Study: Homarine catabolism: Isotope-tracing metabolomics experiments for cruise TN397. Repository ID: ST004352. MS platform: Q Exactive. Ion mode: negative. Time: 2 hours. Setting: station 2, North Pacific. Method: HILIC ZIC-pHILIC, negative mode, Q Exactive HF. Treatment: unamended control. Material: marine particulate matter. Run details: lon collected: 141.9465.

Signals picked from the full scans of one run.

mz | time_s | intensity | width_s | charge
115.006 | 216 | 5.7e4 | 49 | -
112.014 | 216 | 4.8e4 | 23 | -
117.020 | 217 | 7.9e4 | 14 | -
134.046 | 217 | 7.7e4 | 18 | -
111.008 | 217 | 6.3e4 | 23 | -
187.073 | 217 | 5.4e4 | 36 | -
473.283 | 218 | 4.3e4 | 13 | -
139.006 | 219 | 8.5e4 | 27 | -
97.003 | 219 | 4.8e4 | 8 | -
96.019 | 219 | 4.8e4 | 9 | -
127.896 | 220 | 4.6e4 | 15 | -
115.039 | 220 | 3.7e5 | 22 | -
151.050 | 220 | 5.1e4 | 5 | -
170.996 | 221 | 8.0e4 | 34 | -
96.044 | 221 | 6.3e4 | 8 | -
93.028 | 221 | 5.5e4 | 49 | -
139.937 | 222 | 1.0e5 | 10 | -
113.023 | 222 | 5.7e4 | 4 | -
149.082 | 223 | 8.0e4 | 19 | -
99.008 | 223 | 5.1e4 | 14 | -
243.100 | 223 | 4.6e4 | 11 | -
108.044 | 223 | 4.2e4 | 17 | -
78.918 | 224 | 6.6e4 | 18 | -
221.155 | 224 | 5.7e4 | 15 | -
126.030 | 225 | 7.5e4 | 7 | -
89.013 | 226 | 2.1e5 | 25 | -
134.059 | 226 | 9.6e4 | 17 | -
201.078 | 226 | 8.8e4 | 27 | -
155.035 | 226 | 7.0e4 | 13 | -
131.043 | 226 | 6.7e4 | 21 | -
239.113 | 226 | 6.1e4 | 36 | -
93.019 | 226 | 6.0e4 | 8 | -
110.071 | 226 | 5.4e4 | 5 | -
215.009 | 226 | 4.8e4 | 26 | -
129.018 | 227 | 1.7e5 | 37 | -
152.038 | 227 | 1.1e5 | 11 | -
183.067 | 227 | 7.7e4 | 25 | -
176.082 | 227 | 7.1e4 | 37 | -
196.062 | 227 | 6.5e4 | 10 | -
157.011 | 227 | 5.6e4 | 20 | -
200.094 | 228 | 1.3e5 | 15 | -
124.059 | 228 | 5.2e4 | 18 | -
134.054 | 228 | 4.8e4 | 14 | -
229.084 | 228 | 4.1e4 | 16 | -
61.027 | 229 | 1.0e5 | 14 | -
76.969 | 230 | 4.1e5 | 55 | -
172.957 | 230 | 1.1e5 | 8 | -
473.283 | 230 | 5.0e4 | 14 | -
220.083 | 230 | 5.0e4 | 18 | -
61.003 | 230 | 7.7e4 | 10 | -
136.862 | 230 | 4.7e4 | 9 | -
66.008 | 231 | 4.7e5 | 29 | -
207.066 | 231 | 2.7e5 | 7 | -
142.040 | 231 | 9.0e4 | 8 | -
191.093 | 231 | 7.6e4 | 24 | -
93.045 | 231 | 7.0e4 | 24 | -
164.046 | 231 | 6.7e4 | 26 | -
117.045 | 231 | 5.5e4 | 26 | -
228.089 | 231 | 4.8e4 | 6 | -
132.019 | 231 | 4.7e4 | 5 | -
164.065 | 231 | 4.2e4 | 15 | -
164.057 | 231 | 4.1e4 | 8 | -
117.019 | 232 | 1.1e5 | 10 | -
134.046 | 232 | 8.0e4 | 21 | -
143.035 | 232 | 7.8e4 | 15 | -
204.089 | 232 | 7.7e4 | 27 | -
200.057 | 232 | 4.8e4 | 12 | -
178.073 | 232 | 4.8e4 | 11 | -
76.969 | 233 | 5.0e5 | 23 | -
139.050 | 233 | 7.6e4 | 52 | -
146.046 | 233 | 6.9e4 | 27 | -
80.011 | 233 | 4.9e4 | 12 | -
160.070 | 233 | 4.8e4 | 7 | -
116.034 | 233 | 4.3e4 | 13 | -
213.089 | 234 | 9.8e4 | 33 | -
211.097 | 234 | 9.4e4 | 5 | -
164.082 | 234 | 8.2e4 | 54 | -
150.030 | 234 | 6.3e4 | 24 | -
123.030 | 234 | 4.5e4 | 5 | -
193.072 | 235 | 4.0e4 | 6 | -
115.014 | 235 | 4.0e4 | 7 | -
205.072 | 236 | 5.6e4 | 18 | -
191.057 | 236 | 4.7e4 | 26 | -
72.016 | 238 | 1.0e5 | 26 | -
91.039 | 238 | 6.8e4 | 48 | -
187.108 | 238 | 6.3e4 | 22 | -
221.154 | 238 | 5.6e4 | 7 | -
192.052 | 238 | 4.1e4 | 13 | -
85.040 | 239 | 8.9e4 | 14 | -
100.003 | 239 | 7.7e4 | 47 | -
123.901 | 240 | 1.8e5 | 12 | -
189.089 | 240 | 4.8e4 | 10 | -
137.071 | 240 | 4.7e4 | 9 | -
311.169 | 240 | 4.4e4 | 5 | -
199.073 | 240 | 6.6e4 | 20 | -
336.328 | 241 | 7.1e4 | 33 | -
261.109 | 241 | 4.8e4 | 6 | -
101.023 | 242 | 7.9e4 | 88 | -
226.801 | 242 | 6.5e4 | 11 | -
128.034 | 243 | 6.4e4 | 22 | -
119.035 | 244 | 5.1e4 | 9 | -
215.837 | 245 | 2.0e5 | 14 | -
210.059 | 245 | 2.0e5 | 34 | -
224.803 | 245 | 1.1e5 | 15 | -
111.019 | 246 | 2.4e5 | 45 | -
318.737 | 246 | 1.9e5 | 10 | -
443.644 | 246 | 1.3e5 | 9 | -
217.836 | 246 | 1.1e5 | 12 | -
293.176 | 246 | 7.5e4 | 46 | -
438.808 | 247 | 1.0e5 | 12 | -
61.961 | 248 | 3.1e5 | 11 | -
62.012 | 248 | 2.2e5 | 13 | -
256.236 | 248 | 1.7e5 | 82 | -
157.011 | 248 | 9.3e4 | 10 | -
147.030 | 248 | 8.0e4 | 31 | -
158.072 | 248 | 7.7e4 | 17 | -
228.070 | 248 | 6.5e4 | 19 | -
211.912 | 248 | 6.4e4 | 5 | -
115.006 | 248 | 5.4e4 | 15 | -
316.739 | 249 | 4.7e5 | 8 | -
62.013 | 249 | 1.7e5 | 6 | -
214.080 | 249 | 1.3e5 | 32 | -
84.044 | 249 | 9.3e4 | 9 | -
68.024 | 249 | 9.0e4 | 39 | -
203.093 | 249 | 5.9e4 | 4 | -
226.960 | 249 | 5.9e4 | 21 | -
76.987 | 250 | 3.8e5 | 13 | -
273.076 | 250 | 1.6e5 | 17 | -
93.019 | 250 | 9.7e4 | 19 | -
251.823 | 250 | 7.7e4 | 8 | -
110.024 | 250 | 6.7e4 | 7 | -
159.886 | 250 | 5.0e4 | 11 | -
111.055 | 250 | 4.6e5 | 5 | -
108.019 | 250 | 3.0e5 | 16 | -
146.965 | 250 | 2.3e5 | 21 | -
160.062 | 250 | 1.8e5 | 6 | -
80.024 | 250 | 9.5e4 | 5 | -
96.984 | 250 | 7.6e4 | 58 | -
62.113 | 250 | 7.4e4 | 10 | -
61.002 | 251 | 1.4e5 | 11 | -
61.043 | 251 | 6.1e4 | 9 | -
98.035 | 252 | 1.4e5 | 43 | -
176.082 | 252 | 7.2e4 | 16 | -
186.905 | 253 | 1.5e5 | 12 | -
62.984 | 254 | 4.2e5 | 16 | -
248.894 | 254 | 3.5e5 | 11 | -
250.892 | 254 | 1.7e5 | 11 | -
123.019 | 254 | 1.2e5 | 14 | -
147.030 | 254 | 7.5e4 | 14 | -
80.916 | 254 | 6.2e4 | 31 | -
141.001 | 255 | 1.0e5 | 56 | -
73.028 | 256 | 4.9e5 | 135 | -
100.984 | 256 | 9.2e4 | 12 | -
87.019 | 256 | 7.8e4 | 69 | -
346.872 | 256 | 7.7e4 | 27 | -
66.017 | 256 | 4.7e4 | 5 | -
172.062 | 257 | 2.6e5 | 15 | -
119.060 | 257 | 2.3e5 | 4 | -
174.078 | 257 | 1.6e5 | 16 | -
76.003 | 257 | 1.6e5 | 8 | -
122.071 | 257 | 1.1e5 | 17 | -
183.067 | 257 | 9.7e4 | 33 | -
117.019 | 257 | 9.4e4 | 27 | -
187.073 | 257 | 8.4e4 | 21 | -
139.050 | 257 | 7.5e4 | 10 | -
237.089 | 257 | 6.3e4 | 8 | -
226.957 | 257 | 5.8e4 | 11 | -
201.089 | 257 | 5.4e4 | 11 | -
108.056 | 258 | 2.8e5 | 39 | -
134.071 | 258 | 2.5e5 | 14 | -
146.071 | 258 | 2.4e5 | 39 | -
129.018 | 258 | 2.1e5 | 15 | -
165.077 | 258 | 1.5e5 | 6 | -
190.073 | 258 | 1.5e5 | 34 | -
184.062 | 258 | 1.4e5 | 8 | -
79.029 | 258 | 1.1e5 | 24 | -
146.046 | 258 | 9.3e4 | 64 | -
149.082 | 258 | 8.0e4 | 39 | -
155.035 | 258 | 7.8e4 | 18 | -
124.022 | 258 | 6.5e4 | 13 | -
100.003 | 258 | 5.5e4 | 43 | -
221.874 | 259 | 9.9e4 | 22 | -
61.027 | 260 | 1.1e5 | 16 | -
199.073 | 260 | 1.1e5 | 46 | -
158.072 | 260 | 1.0e5 | 8 | -
180.077 | 260 | 4.3e4 | 11 | -
82.960 | 260 | 8.7e4 | 29 | -
61.037 | 260 | 7.3e4 | 15 | -
249.098 | 261 | 1.5e5 | 86 | -
235.953 | 261 | 7.9e4 | 17 | -
78.918 | 262 | 6.4e4 | 15 | -
211.912 | 262 | 5.9e4 | 11 | -
248.766 | 262 | 5.9e4 | 12 | -
61.969 | 262 | 5.5e4 | 11 | -
91.039 | 262 | 5.3e4 | 9 | -
230.104 | 262 | 5.0e4 | 7 | -
191.057 | 262 | 4.5e4 | 8 | -
111.008 | 263 | 6.9e4 | 16 | -
99.008 | 263 | 6.1e4 | 13 | -
213.089 | 264 | 1.3e5 | 12 | -
223.798 | 266 | 5.4e4 | 6 | -
228.045 | 268 | 7.3e4 | 9 | -
112.039 | 268 | 4.6e4 | 14 | -
132.867 | 269 | 8.5e4 | 18 | -
112.014 | 270 | 5.4e4 | 13 | -
115.004 | 270 | 5.3e4 | 6 | -
228.070 | 270 | 4.4e4 | 12 | -
171.138 | 271 | 6.1e4 | 49 | -
136.947 | 271 | 5.1e4 | 39 | -
77.968 | 272 | 6.7e4 | 13 | -
61.005 | 273 | 9.0e4 | 11 | -
238.127 | 273 | 5.0e4 | 21 | -
113.023 | 273 | 4.0e4 | 7 | -
117.020 | 274 | 1.6e5 | 5 | -
119.035 | 274 | 1.2e5 | 10 | -
61.036 | 274 | 1.2e5 | 91 | -
201.089 | 274 | 8.3e4 | 9 | -
126.030 | 274 | 8.3e4 | 16 | -
188.057 | 274 | 8.1e4 | 37 | -
151.050 | 274 | 6.4e4 | 23 | -
108.045 | 274 | 5.4e4 | 15 | -
96.019 | 274 | 5.2e4 | 17 | -
164.065 | 274 | 4.3e4 | 10 | -
61.115 | 274 | 2.1e5 | 14 | -
95.060 | 274 | 1.0e5 | 80 | -
142.040 | 274 | 8.2e4 | 60 | -
128.034 | 274 | 5.7e4 | 7 | -
76.987 | 277 | 3.8e5 | 10 | -
63.991 | 277 | 6.2e4 | 17 | -
129.055 | 277 | 4.7e4 | 9 | -
61.027 | 279 | 8.5e4 | 19 | -
61.017 | 281 | 4.3e5 | 12 | -
90.027 | 281 | 1.7e5 | 26 | -
211.073 | 281 | 6.6e4 | 14 | -
164.057 | 281 | 5.7e4 | 15 | -
123.030 | 281 | 5.7e4 | 10 | -
243.100 | 281 | 5.4e4 | 14 | -
164.071 | 282 | 2.8e5 | 22 | -
191.093 | 283 | 7.9e4 | 39 | -
239.140 | 283 | 5.3e4 | 18 | -
137.054 | 283 | 4.4e4 | 6 | -
214.081 | 284 | 8.0e4 | 16 | -
101.035 | 284 | 6.2e4 | 24 | -
237.089 | 284 | 5.8e4 | 23 | -
147.056 | 284 | 5.0e4 | 19 | -
90.009 | 284 | 4.8e5 | 17 | -
137.940 | 284 | 4.6e5 | 274 | -
213.089 | 284 | 1.0e5 | 16 | -
94.003 | 284 | 9.3e4 | 11 | -
164.046 | 284 | 8.8e4 | 9 | -
93.045 | 284 | 8.6e4 | 38 | -
121.059 | 284 | 7.5e4 | 23 | -
96.044 | 284 | 6.3e4 | 5 | -
139.061 | 284 | 4.4e4 | 4 | -
137.071 | 284 | 4.0e4 | 13 | -
149.054 | 285 | 4.4e4 | 7 | -
61.002 | 286 | 1.4e5 | 10 | -
131.043 | 287 | 8.2e4 | 5 | -
117.091 | 287 | 7.3e4 | 24 | -
228.089 | 287 | 6.8e4 | 34 | -
83.043 | 287 | 6.8e4 | 9 | -
78.966 | 287 | 4.6e4 | 14 | -
311.169 | 289 | 5.0e4 | 31 | -
116.927 | 291 | 1.2e5 | 64 | -
248.766 | 291 | 6.9e4 | 14 | -
221.154 | 291 | 4.9e4 | 35 | -
249.179 | 292 | 5.8e4 | 6 | -
306.069 | 292 | 5.1e4 | 10 | -
116.034 | 292 | 5.0e4 | 7 | -
154.086 | 293 | 1.1e5 | 127 | -
121.059 | 295 | 7.9e4 | 36 | -
211.073 | 295 | 7.2e4 | 11 | -
125.071 | 295 | 6.8e4 | 33 | -
172.121 | 295 | 5.4e4 | 20 | -
101.034 | 295 | 5.4e4 | 17 | -
94.003 | 296 | 7.9e4 | 15 | -
80.024 | 296 | 7.8e4 | 50 | -
78.918 | 296 | 5.7e4 | 14 | -
78.966 | 296 | 5.6e4 | 37 | -
176.057 | 296 | 5.6e4 | 33 | -
112.014 | 296 | 5.5e4 | 19 | -
141.066 | 296 | 5.0e4 | 11 | -
126.030 | 296 | 4.7e4 | 10 | -
97.003 | 296 | 4.1e4 | 6 | -
125.899 | 297 | 7.9e4 | 16 | -
134.864 | 297 | 5.7e4 | 35 | -
93.019 | 297 | 5.0e4 | 8 | -
61.003 | 298 | 1.2e5 | 8 | -
137.046 | 298 | 1.2e5 | 9 | -
156.056 | 298 | 1.1e5 | 20 | -
213.089 | 298 | 1.1e5 | 13 | -
112.051 | 298 | 9.9e4 | 15 | -
68.024 | 298 | 8.9e4 | 22 | -
119.035 | 298 | 8.0e4 | 10 | -
155.035 | 298 | 7.4e4 | 36 | -
134.054 | 298 | 7.1e4 | 18 | -
82.960 | 298 | 6.8e4 | 28 | -
180.077 | 298 | 6.1e4 | 11 | -
224.094 | 298 | 4.9e4 | 6 | -
115.003 | 298 | 4.0e4 | 5 | -
196.062 | 299 | 8.1e4 | 31 | -
143.035 | 299 | 8.0e4 | 10 | -
215.105 | 299 | 5.7e4 | 6 | -
218.104 | 299 | 4.7e4 | 16 | -
226.953 | 299 | 4.6e4 | 32 | -
241.084 | 299 | 4.3e4 | 7 | -
189.089 | 299 | 4.3e4 | 7 | -
112.039 | 300 | 6.2e4 | 21 | -
230.105 | 300 | 5.4e4 | 12 | -
178.073 | 300 | 4.7e4 | 6 | -
65.997 | 301 | 3.5e5 | 7 | -
67.029 | 301 | 3.5e5 | 10 | -
69.008 | 301 | 3.0e5 | 10 | -
123.067 | 301 | 2.3e5 | 15 | -
104.024 | 301 | 2.2e5 | 10 | -
84.019 | 301 | 2.0e5 | 12 | -
76.003 | 301 | 1.6e5 | 5 | -
73.016 | 301 | 1.6e5 | 6 | -
94.040 | 301 | 1.5e5 | 20 | -
79.029 | 301 | 1.5e5 | 12 | -
146.054 | 301 | 9.1e4 | 11 | -
96.019 | 301 | 8.8e4 | 7 | -
110.024 | 301 | 8.6e4 | 23 | -
115.050 | 301 | 7.9e4 | 36 | -
201.089 | 301 | 7.2e4 | 22 | -
93.020 | 301 | 7.1e4 | 9 | -
96.044 | 301 | 5.3e4 | 11 | -
193.073 | 301 | 4.7e4 | 11 | -
205.073 | 301 | 4.5e4 | 5 | -
126.066 | 301 | 4.5e4 | 9 | -
135.038 | 301 | 4.2e4 | 9 | -
170.047 | 302 | 4.4e4 | 5 | -
109.941 | 304 | 9.2e4 | 27 | -
207.066 | 304 | 6.6e4 | 17 | -
129.055 | 304 | 5.3e4 | 24 | -
129.030 | 304 | 4.4e4 | 9 | -
266.089 | 305 | 7.7e4 | 22 | -
115.006 | 305 | 6.5e4 | 43 | -
235.953 | 305 | 5.1e4 | 10 | -
157.011 | 305 | 5.3e4 | 6 | -
147.055 | 306 | 4.3e4 | 4 | -
169.051 | 307 | 6.3e4 | 24 | -
83.035 | 307 | 5.4e4 | 5 | -
180.077 | 307 | 4.7e4 | 6 | -
99.019 | 308 | 2.5e5 | 5 | -
235.121 | 308 | 8.7e4 | 26 | -
100.003 | 308 | 6.6e4 | 12 | -
119.035 | 308 | 5.8e4 | 18 | -
110.071 | 308 | 4.8e4 | 8 | -
199.170 | 309 | 6.1e4 | 54 | -
137.071 | 309 | 5.7e4 | 29 | -
99.055 | 309 | 5.4e4 | 5 | -
203.093 | 310 | 8.8e4 | 43 | -
174.067 | 310 | 7.2e4 | 22 | -
154.061 | 310 | 6.3e4 | 29 | -
93.028 | 310 | 5.9e4 | 9 | -
105.982 | 310 | 4.7e4 | 9 | -
94.931 | 310 | 4.4e4 | 9 | -
228.089 | 311 | 4.6e4 | 20 | -
76.987 | 312 | 3.6e5 | 10 | -
61.003 | 312 | 1.7e5 | 8 | -
132.019 | 312 | 5.9e4 | 7 | -
176.082 | 312 | 5.9e4 | 9 | -
227.105 | 312 | 5.1e4 | 9 | -
211.073 | 312 | 5.0e4 | 6 | -
159.030 | 312 | 4.3e4 | 24 | -
215.009 | 312 | 4.1e4 | 28 | -
248.766 | 313 | 6.1e4 | 12 | -
101.023 | 314 | 9.9e4 | 74 | -
228.070 | 314 | 5.6e4 | 7 | -
243.100 | 315 | 5.5e4 | 12 | -
115.939 | 315 | 4.7e4 | 13 | -
222.970 | 315 | 4.6e4 | 17 | -
189.089 | 315 | 4.4e4 | 9 | -
221.155 | 315 | 6.1e4 | 54 | -
63.991 | 315 | 5.3e4 | 5 | -
336.327 | 317 | 7.7e4 | 65 | -
268.946 | 317 | 6.4e4 | 17 | -
93.019 | 317 | 4.7e4 | 8 | -
213.089 | 318 | 1.0e5 | 27 | -
193.073 | 318 | 6.1e4 | 15 | -
108.045 | 318 | 5.6e4 | 20 | -
196.062 | 318 | 5.1e4 | 18 | -
123.030 | 318 | 4.2e4 | 8 | -
61.017 | 319 | 3.5e5 | 5 | -
79.956 | 319 | 1.4e5 | 44 | -
306.069 | 319 | 4.5e4 | 6 | -
74.990 | 320 | 7.4e4 | 14 | -
61.043 | 320 | 4.5e4 | 5 | -
176.093 | 320 | 4.4e4 | 11 | -
103.029 | 321 | 5.1e4 | 17 | -
178.061 | 321 | 4.7e4 | 10 | -
147.030 | 322 | 6.4e4 | 27 | -
227.201 | 322 | 5.0e4 | 17 | -
108.032 | 322 | 4.5e4 | 14 | -
149.054 | 322 | 4.5e4 | 10 | -
215.105 | 322 | 4.1e4 | 21 | -
117.020 | 323 | 1.4e5 | 11 | -
178.073 | 323 | 5.4e4 | 33 | -
113.023 | 323 | 5.1e4 | 8 | -
